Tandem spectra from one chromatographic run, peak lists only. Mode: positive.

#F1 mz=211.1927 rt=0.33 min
strong (>30%): 88.1088
medium (5-30%): 169.0965
weak (<5%): 98.9806 102.1229 127.0550

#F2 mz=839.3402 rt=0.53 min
strong (>30%): 425.1366 453.1674
medium (5-30%): 839.3406

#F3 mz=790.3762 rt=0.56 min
strong (>30%): 387.1777 404.2060
medium (5-30%): 105.0695 267.1216 415.2063 790.3827
weak (<5%): 121.0622 369.1674 376.2290 432.2361 454.1745

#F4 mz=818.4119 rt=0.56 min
strong (>30%): 415.2115 432.2391
medium (5-30%): 119.0857 281.1387 387.1805 404.2072 818.4124
weak (<5%): 135.0801 267.1237

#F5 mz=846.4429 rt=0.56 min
strong (>30%): 415.2104 432.2369
medium (5-30%): 119.0856 135.0806 281.1385 846.4395
weak (<5%): 295.1181 397.2018

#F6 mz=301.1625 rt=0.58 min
strong (>30%): 180.9784
medium (5-30%): 85.0659 113.0590 127.0880 132.9408 147.0188 181.0897 222.9146 240.9974 255.1109 255.1247 284.1038 284.2442 301.1646

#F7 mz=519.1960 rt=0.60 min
strong (>30%): 437.1925
medium (5-30%): 478.1339 519.1976
weak (<5%): 102.1272 416.2316 437.2336 459.1728

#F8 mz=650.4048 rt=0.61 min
strong (>30%): 219.1741 650.4034
medium (5-30%): 119.0862 415.2102 437.1967
weak (<5%): 135.0783 203.1417 236.1389 236.1693 281.1288 432.2377 453.1711 454.1733

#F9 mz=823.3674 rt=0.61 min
strong (>30%): 437.1930
medium (5-30%): 409.1610 823.3657

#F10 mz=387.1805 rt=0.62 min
strong (>30%): 105.0705 387.1832
medium (5-30%): 121.0645 175.0153 331.1310
weak (<5%): 93.0706 119.0488 129.0538 147.0661 227.0457 231.0786 267.1226 275.0668 369.1712

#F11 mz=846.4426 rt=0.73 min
strong (>30%): 415.2108 432.2378
medium (5-30%): 119.0861 281.1390 846.4413
weak (<5%): 135.0810 295.1180 397.2015

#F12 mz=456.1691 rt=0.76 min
strong (>30%): 456.1698
medium (5-30%): 88.1137 421.3346 439.3358
weak (<5%): 133.0864 327.1976 375.3268 385.3096 403.3197

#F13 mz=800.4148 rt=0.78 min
strong (>30%): 369.1825 415.2116
medium (5-30%): 119.0852 281.1379 313.1190 386.2077 432.2384 800.4132
weak (<5%): 135.0803

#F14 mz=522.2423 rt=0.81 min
strong (>30%): 393.0860 449.1487
medium (5-30%): 260.9921 337.0258 505.2116 522.2384
weak (<5%): 437.1931

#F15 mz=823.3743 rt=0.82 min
strong (>30%): 409.1682 437.1927 823.3763
medium (5-30%): 408.1845 438.1962 439.1989
weak (<5%): 407.1825 453.1660 455.1670

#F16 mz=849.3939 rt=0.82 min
strong (>30%): 416.2167 417.2185 435.1734 437.1940 849.3817
medium (5-30%): 119.0860 415.2129 418.2223 432.2421 433.2426 434.2432 435.2448
weak (<5%): 120.0898 453.1705

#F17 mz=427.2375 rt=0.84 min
strong (>30%): 427.2332
medium (5-30%): 59.0629 119.0920 344.9877
weak (<5%): 88.1112 89.0587 137.1296 159.0779 353.1013 363.3187 366.2827 367.1822 391.3201 409.3296

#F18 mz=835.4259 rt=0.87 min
strong (>30%): 421.2165 437.1925
weak (<5%): 287.1476 420.2119 421.1654

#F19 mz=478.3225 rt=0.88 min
strong (>30%): 461.2217 478.3221
medium (5-30%): 119.0860 433.1779 437.1910
weak (<5%): 88.1128 165.0311 297.1277 329.2054 353.1870 405.1580 407.2951 434.2565 443.3127

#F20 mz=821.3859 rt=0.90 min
strong (>30%): 407.1834 437.1940 821.3859
weak (<5%): 453.1700

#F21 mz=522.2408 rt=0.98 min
strong (>30%): 393.0860 449.1491
medium (5-30%): 260.9921 337.0224 505.2203 522.2397
weak (<5%): 105.0705 265.1060 385.1609 437.1908

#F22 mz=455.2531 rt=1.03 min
strong (>30%): 59.0628 455.2532
medium (5-30%): 337.2046
weak (<5%): 88.1166 102.0924 119.0852 143.1533 263.1275 395.1700 396.2103 401.3413 438.3308

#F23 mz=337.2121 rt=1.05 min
strong (>30%): 59.0629 337.2136
medium (5-30%): 133.0649 187.1078 209.1099 216.9459
weak (<5%): 84.0826 159.1118 166.0943 201.0377 221.1549 236.1408 254.1595 279.0898

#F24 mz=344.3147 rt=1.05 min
strong (>30%): 327.0773
medium (5-30%): 98.9841 157.1008 174.9916 215.0273 250.9983 255.2321 309.2221 326.2468 327.0030 344.3150
weak (<5%): 233.0375 327.2450 327.2615

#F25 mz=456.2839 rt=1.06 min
strong (>30%): 456.2833
medium (5-30%): 59.0631 88.1113 156.1367
weak (<5%): 119.0844 235.2010 263.1268 337.1964 385.3056 397.1991 398.2398 403.3153 421.3302 439.3479

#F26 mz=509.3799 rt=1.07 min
strong (>30%): 509.3809
medium (5-30%): 339.2479 404.3630 474.3667 492.3743
weak (<5%): 188.1550 339.2639 378.2823 414.3422 438.3449 456.3586 456.4073 473.3523 491.3453

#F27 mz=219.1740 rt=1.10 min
strong (>30%): 98.9760 159.0313 219.1728
medium (5-30%): 54.9887 149.0960 158.9963 189.1291 203.1440
weak (<5%): 91.0567 119.0840 121.1016 141.0699 161.1293 204.1518

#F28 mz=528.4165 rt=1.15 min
strong (>30%): 475.3780 493.3893 511.3923 528.4122
medium (5-30%): 88.1130 279.2279 335.2861 349.3087 371.2321 386.2752 387.2590 387.2821 439.3542 457.3677

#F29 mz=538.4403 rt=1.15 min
strong (>30%): 475.3733 485.3643 503.4077 521.4036 538.4354
medium (5-30%): 272.2592 435.1905 457.3691 467.3867 485.4106 502.4026 503.3717 520.4081 521.2269

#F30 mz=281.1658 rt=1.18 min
strong (>30%): 149.0223 150.0274 151.0275
medium (5-30%): 57.0723 58.0760 121.0305 153.0932 161.0096 205.0922 206.0968 207.0898 221.0762 239.1408 263.2513

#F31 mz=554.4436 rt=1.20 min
strong (>30%): 413.2672 501.3889 519.4027 537.4149 542.3206
medium (5-30%): 267.1953 391.3674 403.3573 455.2524 455.3798 465.3657 483.2468 483.3827 507.2496

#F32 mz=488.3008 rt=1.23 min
strong (>30%): 119.0859 133.0648 231.1018 249.1095 471.2717 488.2997
medium (5-30%): 135.0784 233.1173 291.1656 309.1693 391.3325 415.2062 415.2214 425.2304

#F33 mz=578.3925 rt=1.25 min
strong (>30%): 520.3403
medium (5-30%): 184.0728 502.3310 578.3936
weak (<5%): 104.1074

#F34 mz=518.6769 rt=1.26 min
strong (>30%): 88.1121 119.0871 184.0726 404.2827 421.3578 455.1879 487.7589
medium (5-30%): 88.1186 104.1144 129.0612 456.1906 500.4002 501.3099 516.3015

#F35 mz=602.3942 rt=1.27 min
strong (>30%): 544.3396
medium (5-30%): 184.0715 526.3283 602.3973
weak (<5%): 104.1056

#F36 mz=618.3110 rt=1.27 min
strong (>30%): 618.3087
medium (5-30%): 502.2583 558.2892
weak (<5%): 104.1084 162.9479 296.0573 319.1980 439.1897 443.1872 455.1879 499.2159 506.7356 558.1747 559.1763

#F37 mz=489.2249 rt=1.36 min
strong (>30%): 489.2289
medium (5-30%): 59.0629 431.1786
weak (<5%): 105.0709 119.0868 133.0662 249.1133 250.1148 319.0477 369.1770 375.1125 392.3408 416.2153 472.2797

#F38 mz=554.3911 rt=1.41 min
strong (>30%): 184.0733 496.3407
medium (5-30%): 413.2698 554.3935
weak (<5%): 478.3319 501.3972 519.4036 537.4164

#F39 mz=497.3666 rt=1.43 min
strong (>30%): 184.0738 185.0765
medium (5-30%): 125.0001 479.3329
weak (<5%): 86.0983 104.1081 314.2788

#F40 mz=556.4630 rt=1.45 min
strong (>30%): 371.2283 521.4210 539.4279
medium (5-30%): 89.0611 133.0862 177.1113 379.2847 391.3571 415.2855 467.3882 485.4012 497.3438 498.3481 503.4090

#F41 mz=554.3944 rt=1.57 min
strong (>30%): 496.3398
medium (5-30%): 184.0734 478.3304 554.3934
weak (<5%): 104.1078

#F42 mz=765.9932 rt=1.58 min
strong (>30%): 518.3215
medium (5-30%): 459.2482 765.9854
weak (<5%): 519.3265

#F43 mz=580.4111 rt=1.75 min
strong (>30%): 522.3556
medium (5-30%): 184.0734 504.3423 580.4087
weak (<5%): 104.1072

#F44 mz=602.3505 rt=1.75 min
strong (>30%): 602.3487
medium (5-30%): 119.0854 485.2630 544.3351 557.2885
weak (<5%): 271.1328 421.1963 421.2173 423.2174 503.2448 539.2825 540.2330 567.3990 585.3926

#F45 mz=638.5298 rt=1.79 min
strong (>30%): 638.5295
medium (5-30%): 184.0743 557.4548 575.4681
weak (<5%): 279.2313 358.1813 389.3421 463.3468 557.4296 578.2814 580.3601 593.4713 620.4424 636.4384

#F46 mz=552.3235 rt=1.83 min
strong (>30%): 88.1126 552.3280
medium (5-30%): 237.1617 427.3425 472.3699 517.4024 535.3125
weak (<5%): 119.0873 437.1734 440.2058 492.1686 509.2669 535.3970 535.4388

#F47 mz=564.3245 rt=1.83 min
strong (>30%): 339.2491 340.2547 547.2725 564.3201
medium (5-30%): 119.0850 235.1495 247.1684 331.1491 413.1967 465.2245 529.4139 546.3111 547.2481 547.4329

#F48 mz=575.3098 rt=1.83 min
strong (>30%): 575.3137
medium (5-30%): 59.0615 539.4530 557.4529
weak (<5%): 119.0872 319.2076 427.3548 461.3560 493.3498 495.4556 517.2801 530.2862 533.3442 558.2993

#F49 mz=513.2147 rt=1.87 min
strong (>30%): 457.1505 513.2140
weak (<5%): 184.0735 185.0785 186.0777 393.1856 495.3539 496.4150

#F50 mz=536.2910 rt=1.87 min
strong (>30%): 435.1704 491.2318
medium (5-30%): 183.0397 228.9999 501.3944 519.2566 519.4011 536.2853
weak (<5%): 117.0088 147.0200 165.0306 379.1080 465.3643 519.2721

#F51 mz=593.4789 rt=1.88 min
strong (>30%): 557.4550 575.4655 593.4733
medium (5-30%): 279.2317 280.2360 389.3426 403.3526 435.3469 461.3566 475.3780 510.3612 539.4337 539.4583 558.4583

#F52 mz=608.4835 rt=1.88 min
strong (>30%): 492.2726 548.3025 555.4415 573.4481 591.4631 608.4879
medium (5-30%): 88.1143 104.1094 279.2327 295.2221 433.2018 445.2066 465.1852 489.2293

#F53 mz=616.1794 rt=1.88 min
strong (>30%): 616.1761
medium (5-30%): 557.1613
weak (<5%): 415.2533 416.2560 417.2606 498.1515 560.2175 614.2039

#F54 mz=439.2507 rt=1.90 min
strong (>30%): 319.1933 439.2468
medium (5-30%): 263.1265 379.2155
weak (<5%): 135.0822 159.1145 207.1025 240.1471 267.2828 267.2936 285.2985 320.2014 379.2538 422.3571

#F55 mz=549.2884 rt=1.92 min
strong (>30%): 549.2946
medium (5-30%): 59.0630 184.0726 437.1940 490.2373 532.2762
weak (<5%): 104.1082 119.0861 120.0886 398.2089 435.1685 489.2372 504.2573 531.3655

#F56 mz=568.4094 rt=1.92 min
strong (>30%): 510.3556
medium (5-30%): 184.0727 492.3456 568.4091
weak (<5%): 104.1075

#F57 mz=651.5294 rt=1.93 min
strong (>30%): 651.5283
medium (5-30%): 59.0626 595.2586
weak (<5%): 143.1560 163.1093 184.0698 510.3767 595.2874 615.1724 649.4895

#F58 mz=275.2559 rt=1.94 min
strong (>30%): 113.9510 154.9778
medium (5-30%): 85.1023 98.9739 107.0762 118.9157 157.0199 173.9668 196.9150 215.0008 215.0373 216.1302 256.9617 258.1716

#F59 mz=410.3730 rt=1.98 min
strong (>30%): 59.0634 410.3725
medium (5-30%): 151.0736 163.0765 165.0946 166.0928 205.1265 206.1252 308.2322 336.2577 374.3173 375.2415 392.3304 393.2895

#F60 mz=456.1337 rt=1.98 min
strong (>30%): 399.0788 415.1130 456.1381
medium (5-30%): 299.0262 443.1215
weak (<5%): 196.9405 219.1076 315.0194 369.0695 433.1251 439.3474

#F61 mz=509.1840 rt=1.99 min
strong (>30%): 453.1262 509.1876
medium (5-30%): 223.0504 321.0319 335.1766 397.0655 435.1588 436.1647 492.2310
weak (<5%): 104.1073 105.1084 380.0925 436.1906 492.2569

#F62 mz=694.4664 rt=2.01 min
strong (>30%): 694.4634
medium (5-30%): 184.0715 579.5348
weak (<5%): 164.1232 407.2552 529.3391 537.2267 588.2908 631.3178 633.4484 634.2836 634.4332 636.4289 676.4726

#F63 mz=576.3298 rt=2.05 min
strong (>30%): 119.0864 531.2758 576.3293
medium (5-30%): 88.1137 133.0654 263.1294 307.1194 397.2027 411.1829
weak (<5%): 235.1484 243.1031

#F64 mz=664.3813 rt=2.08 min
strong (>30%): 664.3859
medium (5-30%): 184.0732 531.2683 647.3538
weak (<5%): 116.1083 132.1114 265.1014 433.1505 517.2250 531.2946 535.2426 591.2900 647.2275 647.3065

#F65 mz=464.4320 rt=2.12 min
strong (>30%): 88.1132 171.1371 292.2986 310.3095 446.3026 464.4343
medium (5-30%): 223.1686 280.1414 390.2788 411.3269 429.3351 447.3279 447.3501 462.8577

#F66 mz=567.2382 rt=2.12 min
strong (>30%): 567.2359
medium (5-30%): 59.0626
weak (<5%): 319.1960 447.2935 507.2713 507.2872 507.3317 509.2059 549.4406 550.1647 565.4131

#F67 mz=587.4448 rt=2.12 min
strong (>30%): 531.1165 552.4595 570.4677
medium (5-30%): 99.0922 101.1100 282.2608 418.3553 471.1094 498.4356 516.4630 527.2269 527.3065 534.4650 552.4786

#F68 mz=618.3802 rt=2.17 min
strong (>30%): 88.1134 618.3776
weak (<5%): 531.2737 558.4367 559.1700

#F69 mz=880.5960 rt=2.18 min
strong (>30%): 531.2740 548.2996
medium (5-30%): 119.0847 350.3256 397.1972 553.2524 820.5566
weak (<5%): 151.0955 333.2982 394.3512 411.1764 546.3412 623.1879 624.1876

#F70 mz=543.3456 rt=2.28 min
strong (>30%): 543.3439
medium (5-30%): 104.1069 506.3603
weak (<5%): 59.0620 162.9456 240.0994 328.2123 341.3076 447.2176 459.2174 503.2452 506.2869 513.8069 541.6323

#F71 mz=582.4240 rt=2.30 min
strong (>30%): 524.3714
medium (5-30%): 184.0732 506.3605 582.4250
weak (<5%): 104.1076

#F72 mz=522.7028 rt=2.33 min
strong (>30%): 184.0709 468.3977 487.4204 504.4087
medium (5-30%): 88.1126 184.0831 504.4352

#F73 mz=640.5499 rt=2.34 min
strong (>30%): 640.5493
medium (5-30%): 279.2340 524.3682 559.4788 577.4881 580.2951 595.4973 623.2969
weak (<5%): 277.2281 391.3625 435.3503 489.1857 526.3829 587.4862

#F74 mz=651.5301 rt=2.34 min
strong (>30%): 184.0737 651.5316
medium (5-30%): 59.0638 185.0744 524.3665 634.4655
weak (<5%): 104.1111 124.9996 219.1754 308.2606 524.3434 539.4419 562.3131 593.1926

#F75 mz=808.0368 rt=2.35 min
strong (>30%): 546.3525
medium (5-30%): 487.2817 808.0302
weak (<5%): 104.1081

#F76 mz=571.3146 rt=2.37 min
strong (>30%): 571.3148
medium (5-30%): 59.0630 455.1410
weak (<5%): 119.0812 123.0786 281.2422 468.2435 511.2026 511.3016 518.4714 526.3741 536.4466 553.4257 554.3591

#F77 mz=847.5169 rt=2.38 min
strong (>30%): 546.3507 847.5084
medium (5-30%): 104.1077 487.2755 524.3711 547.3644 625.3049 763.4628 829.5228
weak (<5%): 184.0733 525.3710 763.4336 811.5472 829.5484

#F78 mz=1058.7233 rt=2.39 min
strong (>30%): 1058.7166
medium (5-30%): 524.3700 546.3521 1047.7388
weak (<5%): 104.1108 487.2699 487.2913 525.3700 526.3749 547.3554 797.0187 997.5319 1048.7311 1055.3267

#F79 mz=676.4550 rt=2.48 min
strong (>30%): 616.1774 676.4557
medium (5-30%): 184.0734
weak (<5%): 557.1628

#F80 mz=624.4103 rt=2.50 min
strong (>30%): 624.4083
medium (5-30%): 59.0647 589.4495 607.4944
weak (<5%): 88.1146 184.0728 504.3026 526.2657 561.4881 562.3356 571.4610 571.4998 607.3172 617.4775

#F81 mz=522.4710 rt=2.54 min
strong (>30%): 88.1131 522.4670
medium (5-30%): 104.1061 184.0715 378.0793 392.3573 487.4027 504.4103 505.2116 505.4070 505.4233
weak (<5%): 165.1502 279.1065 504.4254

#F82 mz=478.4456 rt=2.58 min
strong (>30%): 88.1137 478.4467
medium (5-30%): 418.1810 461.3713
weak (<5%): 133.0940 337.2693 395.1922 397.2979 443.3511 443.3632

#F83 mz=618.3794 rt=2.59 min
strong (>30%): 88.1136 618.3776
weak (<5%): 88.0782 119.0880 337.2319 338.2280 338.2509 340.2539 397.2102 531.2744 559.1596 616.4249

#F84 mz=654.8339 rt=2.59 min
strong (>30%): 581.2432 637.3048 638.3091
medium (5-30%): 337.0238 393.0867 525.1807 526.1836 582.2477
weak (<5%): 469.1176 654.8333

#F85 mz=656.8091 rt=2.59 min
strong (>30%): 581.2429 583.2484 637.3043 639.3102
medium (5-30%): 525.1763 527.1883 582.2477 584.2496 638.3087 640.3124 654.3298 656.8080
weak (<5%): 526.1879 648.2925

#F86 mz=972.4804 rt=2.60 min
strong (>30%): 637.3038 654.3306
medium (5-30%): 581.2430 638.3096 972.4796
weak (<5%): 525.1791 655.3350

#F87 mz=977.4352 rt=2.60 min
strong (>30%): 659.2841 977.4357
medium (5-30%): 660.2872
weak (<5%): 637.3025

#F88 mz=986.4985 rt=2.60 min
strong (>30%): 637.3040 682.3623
medium (5-30%): 581.2411 638.3080 654.3333 683.3631 986.4932
weak (<5%): 525.1762 659.2780 660.2990 675.2506 676.2657

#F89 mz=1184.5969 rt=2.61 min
strong (>30%): 531.2745 1184.6016
medium (5-30%): 397.2014 548.3007 637.3051
weak (<5%): 119.0860 411.1798 654.3359

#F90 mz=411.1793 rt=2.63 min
strong (>30%): 133.0661 411.1838
medium (5-30%): 261.1113 310.2155
weak (<5%): 79.0542 243.0965 277.0969 328.1830 394.3511

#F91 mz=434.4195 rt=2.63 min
strong (>30%): 88.1138 434.4223
medium (5-30%): 135.0799 224.1380 351.2021 361.1917 371.3397 381.3141 399.3261 416.3562 416.3643 417.1659 417.2136 417.3378

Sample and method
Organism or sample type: Homo sapiens
Material: plasma
Clinical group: scleroderma, low risk of PAH
Treatment: rest
Method: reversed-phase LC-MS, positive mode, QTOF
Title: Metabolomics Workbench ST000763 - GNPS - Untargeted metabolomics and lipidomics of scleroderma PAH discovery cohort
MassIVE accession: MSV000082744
